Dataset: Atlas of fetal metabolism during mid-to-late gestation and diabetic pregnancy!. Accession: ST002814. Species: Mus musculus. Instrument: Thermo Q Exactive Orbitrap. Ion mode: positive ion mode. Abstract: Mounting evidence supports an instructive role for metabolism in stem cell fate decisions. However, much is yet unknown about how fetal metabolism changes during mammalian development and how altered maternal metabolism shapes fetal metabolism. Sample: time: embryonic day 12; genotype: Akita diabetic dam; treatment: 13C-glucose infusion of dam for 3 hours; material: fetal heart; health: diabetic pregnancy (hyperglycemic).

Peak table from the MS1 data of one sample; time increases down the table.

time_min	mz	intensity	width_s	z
19.15	846.6165	7.5e3	41	-
19.15	946.5729	6.9e3	24	-
19.15	602.7151	6.8e3	24	-
19.15	191.1639	5.7e3	58	-
19.15	633.7156	5.7e3	24	-
19.15	882.5749	5.5e3	37	-
19.21	522.7695	2.9e4	58	-
19.21	546.7495	7.5e3	51	-
19.21	250.0396	7.3e3	48	-
19.21	200.9207	6.7e3	27	-
19.21	724.6792	5.7e3	41	-
19.27	250.0370	8.4e3	68	-
19.33	212.1357	1.3e4	41	-
19.33	524.7672	1.2e4	55	-
19.44	414.7436	1.2e4	41	-
19.44	722.6800	1.1e4	48	-
19.44	640.6981	1.1e4	44	-
19.44	89.0714	5.8e3	240	-
19.44	187.1325	5.6e3	55	-
19.50	316.7846	1.6e4	54	-
19.50	540.7414	8.3e3	41	-
19.50	576.6985	7.5e3	37	-
19.50	184.1331	5.4e3	27	-
19.50	678.6520	5.4e3	20	-
19.55	314.7866	4.5e4	55	-
19.55	438.7871	3.0e4	55	-
19.55	638.6988	2.3e4	48	-
19.55	378.7847	2.2e4	51	-
19.55	538.7434	2.0e4	51	-
19.55	440.7853	1.1e4	48	-
19.55	351.1306	9.0e3	86	-
19.55	290.2680	6.6e3	13	-
19.55	536.6693	5.2e3	17	-
19.55	280.8436	5.1e3	17	-
19.61	376.7869	5.8e4	55	-
19.61	476.7431	2.8e4	51	-
19.61	420.7509	1.5e4	58	-
19.61	234.8649	1.3e4	34	-
19.61	478.7413	1.2e4	51	-
19.61	290.8314	1.2e4	30	-
19.61	218.1024	1.0e4	79	-
19.61	418.7550	9.2e3	27	-
19.61	676.6539	9.0e3	37	-
19.61	738.6535	8.8e3	30	-
19.61	370.7529	7.4e3	41	-
19.61	250.0948	6.8e3	24	-
19.61	156.9805	5.0e3	31	-
19.61	135.0803	4.6e3	24	-
19.66	336.8097	1.9e4	34	-
19.66	216.9091	1.3e4	41	-
19.66	332.7881	1.3e4	27	-
19.66	372.7778	1.0e4	30	-
19.66	387.9626	7.9e3	41	-
19.66	454.7244	7.5e3	30	-
19.66	236.8629	7.3e3	24	-
19.66	198.0068	6.7e3	48	-
19.66	442.7734	5.2e3	24	-
19.72	254.8645	2.5e4	37	-
19.72	356.8033	1.2e4	41	-
19.72	235.9027	8.3e3	31	-
19.72	260.8984	6.9e3	34	-
19.72	402.7813	6.7e3	34	-
19.72	520.6935	6.6e3	27	-
19.72	228.8852	6.0e3	24	-
19.72	154.9177	5.8e3	24	-
19.72	250.8070	5.5e3	17	-
19.72	137.0248	5.2e3	59	-
19.72	166.0861	4.9e3	66	-
19.78	172.9192	2.8e4	38	-
19.78	250.8429	2.6e4	34	-
19.78	152.9199	2.2e4	41	-
19.78	320.8361	1.7e4	38	-
19.78	274.8578	1.5e4	38	-
19.78	438.7501	9.8e3	41	-
19.78	212.8517	9.7e3	31	-
19.78	252.8407	6.7e3	20	-
19.78	198.8984	6.6e3	20	-
19.78	376.8020	6.5e3	34	-
19.78	276.8557	6.4e3	17	-
19.78	504.7192	6.1e3	27	-
19.78	133.0971	5.0e3	124	-
19.83	194.8767	3.0e4	41	-
19.83	218.8910	2.5e4	35	-
19.83	316.8145	1.6e4	38	-
19.83	174.8957	1.1e4	41	-
19.83	371.9885	1.0e4	31	-
19.83	360.8283	8.3e3	34	-
19.83	422.7753	8.3e3	37	-
19.83	282.8802	7.7e3	28	-
19.83	316.8679	7.6e3	17	-
19.83	393.9699	6.9e3	17	-
19.83	461.1374	6.1e3	24	-
19.83	216.1592	6.1e3	114	-
19.83	197.1532	5.1e3	69	-
19.83	183.1378	5.0e3	97	-
19.89	209.0686	6.5e4	72	-
19.89	212.0132	3.2e4	41	-
19.89	234.8695	3.0e4	28	-
19.89	238.8908	2.9e4	34	-
19.89	137.9801	2.2e4	86	-
19.89	153.9576	2.0e4	89	-
19.89	142.0264	1.9e4	69	-
19.89	196.8780	1.4e4	28	-
19.89	112.9314	9.1e3	75	-
19.89	220.8893	8.8e3	24	-
19.89	212.9115	8.6e3	38	-
19.89	157.9793	8.3e3	89	-
19.89	304.8622	8.2e3	28	-
19.89	406.8017	6.7e3	34	-
19.89	250.8963	4.9e3	17	-
19.95	156.9453	3.5e4	35	-
19.95	272.0323	3.3e4	31	-
19.95	258.8838	1.8e4	28	-
19.95	300.8407	1.7e4	31	-
19.95	200.9352	1.3e4	31	-
19.95	516.8422	9.9e3	34	-
19.95	235.9566	7.6e3	28	-
19.95	112.9799	7.3e3	31	-
19.95	344.8547	6.4e3	14	-
19.95	152.9235	5.8e3	18	-
19.95	212.9406	5.7e3	21	-
19.95	390.8279	5.7e3	14	-
19.95	412.8476	5.6e3	14	-
20.01	212.0596	5.6e4	65	-
20.01	178.9028	2.9e4	31	-
20.01	222.9169	2.3e4	35	-
20.01	136.9461	2.1e4	35	-
20.01	158.9218	1.3e4	31	-
20.01	500.8686	1.3e4	31	-
20.01	228.0064	1.3e4	42	-
20.01	244.9248	1.2e4	31	-
20.01	312.0249	1.0e4	31	-
20.01	266.9066	9.0e3	45	-
20.01	356.0145	8.6e3	31	-
20.01	182.9488	8.6e3	28	-
20.01	228.9097	7.0e3	21	-
20.01	377.9961	6.4e3	14	-
20.01	296.8846	6.4e3	35	-
20.01	180.1016	4.6e3	80	-
20.07	218.8953	4.1e4	35	-
20.07	202.9177	3.3e4	31	-
20.07	219.9291	1.7e4	31	-
20.07	284.8666	1.7e4	35	-
20.07	180.9039	1.2e4	42	-
20.07	234.9224	1.1e4	28	-
20.07	312.8911	1.0e4	35	-
20.07	308.8831	9.5e3	73	-
20.07	196.9377	8.9e3	28	-
20.07	211.9570	8.8e3	35	-
20.07	204.9154	7.0e3	35	-
20.07	278.9121	6.9e3	21	-
20.07	290.9094	6.1e3	28	-
20.07	371.9786	5.3e3	21	-
20.07	312.8994	5.0e3	21	-
20.07	175.1075	5.0e3	59	-
20.07	210.0720	4.8e3	28	-
20.07	277.1986	4.7e3	38	-
20.07	218.0420	4.6e3	28	-
20.13	212.0506	2.1e4	35	-
20.13	250.8912	1.8e4	35	-
20.13	242.9097	1.7e4	32	-
20.13	300.8939	6.8e3	21	-
20.13	289.9333	5.9e3	24	-
20.13	334.8733	5.7e3	17	-
20.13	154.9901	5.6e3	24	-
20.13	276.8853	5.1e3	24	-
20.13	137.0808	4.6e3	35	-
20.13	322.9022	4.5e3	21	-
20.13	288.1950	4.4e3	56	-
20.18	124.0407	5.5e3	62	-
20.24	179.1064	3.7e3	31	-
20.30	212.1354	1.9e4	80	-
20.30	211.8478	6.2e3	28	-
20.36	184.1331	5.4e3	73	-
20.36	232.1903	4.8e3	17	-
20.36	447.3455	4.7e3	131	-
20.36	92.0710	3.9e3	24	-
20.42	102.0133	7.9e3	179	-
20.42	121.9731	5.6e3	79	-
20.42	128.0818	5.1e3	100	-
20.42	160.1079	4.7e3	28	-
20.47	168.9458	6.0e4	188	-
20.47	296.9172	9.2e3	93	-
20.47	328.9097	6.5e3	158	-
20.47	186.9117	5.8e3	107	-
20.47	151.0864	4.9e3	110	-
20.47	206.1387	4.5e3	69	-
20.53	234.9174	1.5e4	117	-
20.53	343.8941	6.0e3	147	-
20.53	116.1071	4.8e3	69	-
20.53	236.1123	4.6e3	63	-
20.53	240.9976	4.4e3	41	-
20.53	424.0224	4.4e3	38	-
20.53	234.0645	4.0e3	42	-
20.59	128.9535	1.2e5	188	-
20.59	212.1288	6.8e4	69	1
20.59	206.9433	2.4e4	164	-
20.59	228.9505	2.4e4	164	-
20.59	484.8942	1.4e4	158	-
20.59	292.9074	1.1e4	86	-
20.59	235.1169	8.3e3	202	-
20.59	284.9198	7.3e3	148	-
20.65	212.0141	2.6e4	31	-
20.65	212.0778	1.7e4	107	-
20.65	262.9380	1.1e4	164	-
20.65	252.0246	5.5e3	28	-
20.65	266.9219	4.7e3	124	-
20.65	234.0892	4.6e3	82	-
20.65	353.2059	4.5e3	28	-
20.65	230.1744	4.3e3	41	-
20.65	337.9394	4.1e3	35	-
20.65	221.0737	4.1e3	62	-
20.71	212.1763	3.8e4	55	-
20.71	212.0809	2.4e4	114	-
20.71	250.9327	1.5e4	158	-
20.71	278.9274	8.1e3	151	-
20.71	188.9413	7.7e3	161	-
20.71	300.9097	5.8e3	134	-
20.71	191.1640	5.7e3	124	-
20.71	277.1986	4.5e3	28	-
20.71	138.0661	4.4e3	28	-
20.71	536.1638	4.1e3	45	-
20.76	212.1312	4.3e4	10	-
20.76	142.9479	2.9e4	177	-
20.76	187.1439	4.9e3	90	-
20.82	359.9208	6.1e3	137	-
20.82	144.0428	5.0e3	158	-
20.82	240.0475	4.8e3	24	-
20.88	218.9482	2.8e4	178	-
20.88	280.9109	1.1e4	154	-
20.88	124.0411	7.2e3	48	-
20.88	308.0903	5.3e3	31	-
20.88	257.0616	5.2e3	52	-
20.88	412.0246	5.0e3	55	-
20.93	238.8977	4.0e3	35	-
20.99	212.0716	1.8e4	24	-
20.99	180.9638	1.6e4	164	-
20.99	239.9318	6.9e3	147	-
20.99	213.0636	4.9e3	38	-
20.99	201.9725	4.5e3	102	-
20.99	92.0710	3.9e3	24	-
21.05	212.1303	6.1e4	14	-
21.05	140.9713	5.8e4	168	-
21.05	206.1022	6.3e3	206	-
21.05	342.1692	4.3e3	41	-
21.05	83.0609	4.0e3	38	-
21.11	142.0054	4.6e4	164	-
21.11	162.0704	9.5e3	206	-
21.11	306.9278	9.2e3	154	-
21.11	418.8918	5.1e3	38	-
21.11	178.0991	4.5e3	45	-
21.11	189.1229	4.3e3	41	-
21.16	184.9610	1.7e4	168	-
21.16	187.9447	6.5e3	151	-
21.16	298.9209	6.1e3	147	-
21.16	101.0600	5.0e3	99	-
21.16	160.1079	3.7e3	24	-
21.22	195.9826	3.4e4	171	-
21.22	164.9298	1.9e4	181	-
21.22	264.9331	9.3e3	154	-
21.22	222.9460	8.0e3	158	-
21.22	161.9985	6.5e3	151	-
21.22	272.2579	4.8e3	61	-
21.22	145.0857	4.7e3	117	-
21.22	191.1275	4.6e3	20	-
21.22	277.1987	4.1e3	24	-
21.22	164.0496	4.0e3	24	-
21.22	129.0658	3.8e3	24	-
21.28	198.9616	1.5e4	161	-
21.28	124.0405	7.3e3	44	-
21.28	258.9282	5.6e3	133	-
21.28	596.2893	4.8e3	100	-
21.28	154.0861	4.3e3	75	-
21.33	212.0107	2.8e4	65	-
21.33	198.0007	2.2e4	206	-
21.33	112.0759	5.1e3	68	-
21.33	205.1181	4.9e3	72	-
21.33	255.2313	4.5e3	30	-
21.33	276.0536	4.0e3	55	-
21.33	179.1064	4.0e3	20	-
21.33	125.0961	3.9e3	23	-
21.39	219.9825	3.5e4	177	-
21.39	334.0478	7.0e3	161	-
21.39	244.9400	6.1e3	144	-
21.39	223.9860	6.0e3	144	-
21.39	99.0556	5.1e3	61	-
21.39	123.0071	5.0e3	140	-
21.39	275.9409	4.7e3	61	-
21.39	82.0142	4.3e3	27	-
21.45	321.9118	8.4e3	175	-
21.45	168.0435	8.4e3	216	-
21.45	199.9797	7.2e3	147	-
21.45	137.0248	4.6e3	85	-
21.45	288.1950	4.5e3	61	-
21.45	84.0813	3.8e3	69	-
21.50	281.9449	9.5e3	147	-
21.50	81.0175	9.4e3	781	-
21.50	139.0752	5.7e3	212	-
21.50	236.1122	4.9e3	54	-
21.56	245.0196	9.2e3	144	-
21.56	118.0500	5.5e3	137	-
21.61	143.0394	1.1e5	250	-
21.61	164.0666	1.1e5	198	-
21.61	145.0187	1.3e4	274	-
21.61	191.1102	7.6e3	254	-
21.61	279.0927	6.4e3	106	-
21.61	240.9183	5.9e3	137	-
21.61	138.0704	5.6e3	126	-
21.61	232.1177	5.4e3	138	-
21.61	161.0499	5.0e3	48	-
21.61	284.1961	4.9e3	58	-
21.61	110.0603	4.8e3	103	-
21.61	129.0658	4.1e3	31	-
21.61	199.0142	3.9e3	20	-
21.67	180.0442	3.7e4	202	-
21.67	212.1314	3.4e4	24	-
21.67	199.9957	2.9e4	157	-
21.67	171.9927	6.0e3	54	-
21.67	166.0861	5.4e3	61	-
21.67	392.2864	4.7e3	120	-
21.67	274.9588	4.3e3	41	-
21.67	84.0449	3.9e3	34	-
21.73	332.0529	7.4e3	154	-
21.73	412.0245	5.7e3	65	-
21.73	213.0645	4.7e3	21	-
21.79	247.9824	1.6e4	151	-
21.79	282.9246	7.1e3	144	-
21.79	240.1702	4.9e3	134	-
21.79	394.1883	4.4e3	27	-
21.79	186.0316	3.9e3	20	-
21.79	201.1482	3.7e3	14	-
21.84	197.0166	5.6e4	177	-
21.84	141.0507	3.4e4	192	-
21.84	217.9495	1.0e4	154	-
21.84	203.9934	9.0e3	144	-
21.84	130.0498	7.6e3	205	-
21.84	182.0287	7.3e3	133	-
21.84	143.0484	6.2e3	116	-
21.84	181.1220	4.9e3	72	-
21.90	95.0399	1.0e4	165	-
21.90	203.0061	7.9e3	147	-
21.90	263.9602	7.0e3	144	-
21.90	217.0068	6.7e3	137	-
21.90	384.9046	4.9e3	123	-
21.90	201.9933	4.7e3	55	-
21.90	164.0496	3.9e3	21	-
21.90	180.1017	3.9e3	31	-
21.96	250.9937	1.4e4	157	-
21.96	162.0451	9.5e3	212	-
21.96	111.0807	6.2e3	202	-
21.96	372.0323	5.9e3	117	-
21.96	212.9854	5.8e3	116	-
21.96	197.1533	4.8e3	113	-
21.96	270.1805	4.8e3	44	-
21.96	346.9812	4.7e3	62	-
21.96	172.1096	4.4e3	58	-
21.96	303.9022	4.4e3	47	-
21.96	201.0298	4.0e3	17	-
21.96	234.0892	3.8e3	17	-
22.02	215.9732	3.5e4	157	-
22.02	163.0292	1.4e4	254	-
22.02	282.9724	1.3e4	154	-
22.02	271.0898	1.2e4	171	-
22.02	124.0408	8.8e3	75	-
22.02	139.0292	7.8e3	161	-
22.02	174.9468	6.7e3	144	-
22.02	116.0020	6.6e3	137	-
22.02	240.9428	5.4e3	141	-
22.02	198.1487	3.7e3	20	-
22.07	166.0460	5.7e4	226	-
22.07	294.0554	1.5e4	184	-
22.07	197.0085	1.4e4	150	-
22.07	214.9390	1.3e4	154	-
22.07	254.0630	1.2e4	181	-
22.07	218.9840	8.9e3	151	-
22.07	223.0501	7.3e3	199	-
22.07	176.1279	5.2e3	168	-
22.07	143.0301	4.8e3	51	-
22.07	187.1439	4.2e3	41	-
22.13	212.1744	3.1e4	20	-
22.13	173.0167	2.0e4	160	-
22.13	121.0189	1.8e4	209	-
22.13	260.9970	1.6e4	154	-
22.13	196.9666	1.2e4	164	-
22.13	200.9505	9.9e3	154	-
22.13	129.0910	8.7e3	737	-
22.13	213.1322	5.7e3	75	-
22.13	259.9623	5.4e3	137	-
22.13	341.9371	4.7e3	75	-
22.13	189.1228	4.3e3	31	-
22.18	119.0397	1.1e5	195	-
22.18	195.9769	2.5e4	147	-
22.18	178.9685	2.1e4	151	-
22.18	212.0646	2.0e4	41	-
22.18	174.0007	1.8e4	164	-
22.18	140.9970	1.6e4	212	-
22.18	118.0057	9.8e3	161	-
22.18	216.0478	7.6e3	147	-
22.18	224.9411	6.9e3	151	-
22.18	352.0459	5.8e3	147	-
